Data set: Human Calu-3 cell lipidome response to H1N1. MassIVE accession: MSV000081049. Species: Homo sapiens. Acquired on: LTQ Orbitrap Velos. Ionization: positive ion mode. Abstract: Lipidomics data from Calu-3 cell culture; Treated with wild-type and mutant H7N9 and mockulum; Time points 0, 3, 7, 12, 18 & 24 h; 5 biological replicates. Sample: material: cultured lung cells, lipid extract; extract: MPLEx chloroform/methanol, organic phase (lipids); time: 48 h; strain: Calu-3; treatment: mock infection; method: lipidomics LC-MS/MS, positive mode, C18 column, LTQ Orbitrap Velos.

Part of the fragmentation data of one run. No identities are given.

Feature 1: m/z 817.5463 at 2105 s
282.9349 190
433.2594 330
479.2730 400
505.2900 999
507.2757 237
535.4409 102
719.6550 197
758.6990 192
799.6813 242
800.6129 148

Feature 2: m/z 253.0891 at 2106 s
175.0352 160
177.0625 233
192.9860 489
195.0844 640
197.1347 99
207.2529 116
210.9891 842
217.2094 164
235.1454 999
236.1457 93

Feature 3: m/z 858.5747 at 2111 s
184.0630 999
673.8363 267
696.6565 147
771.6029 753
773.1219 194
798.6187 272
828.9863 120
831.4803 149
840.4521 522
841.9493 280

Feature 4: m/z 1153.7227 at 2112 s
579.5531 390
798.8840 553
814.4615 999
828.1682 364
954.6864 413
1001.9108 413
1029.3256 324
1052.1985 818
1066.6683 504
1067.8091 784

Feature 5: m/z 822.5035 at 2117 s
386.1571 286
604.3662 999
763.5609 31
766.5321 21

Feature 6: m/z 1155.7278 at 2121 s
392.1152 118
779.9320 123
899.3407 261
1036.6071 106
1057.9441 143
1068.9089 134
1093.6187 128
1099.6447 999
1138.6288 228
1144.2660 178

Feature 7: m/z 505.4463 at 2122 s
117.0260 43
175.1151 73
197.1199 89
233.1204 67
251.2131 22
255.1584 417
313.2485 999
371.3129 146
447.4496 41
487.4655 51

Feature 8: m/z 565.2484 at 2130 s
171.0353 37
363.0962 35
371.0888 48
424.3508 34
453.1781 46
509.2023 999
535.2208 76
546.4678 63
547.4268 215
548.4796 96

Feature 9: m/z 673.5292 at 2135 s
183.9667 818
353.2189 190
389.4237 172
465.7556 158
611.6087 129
613.4127 322
614.4643 999
615.4290 158
655.5667 376
656.3663 314

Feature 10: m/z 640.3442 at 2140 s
383.3094 217
481.5770 238
577.1273 290
580.0903 368
583.3665 319
584.4633 593
596.8205 400
604.3021 350
605.2300 265
622.3113 999

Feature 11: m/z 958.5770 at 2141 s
575.7128 389
676.3120 421
787.6539 561
797.1167 372
809.6697 522
871.4392 377
900.4875 416
915.4979 373
940.4757 999
941.4158 437

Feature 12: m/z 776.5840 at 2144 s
184.0248 951
507.1091 52
591.5994 229
675.7867 49
715.6442 60
717.6892 163
733.5146 82
758.7035 999
759.7870 90
767.7775 47
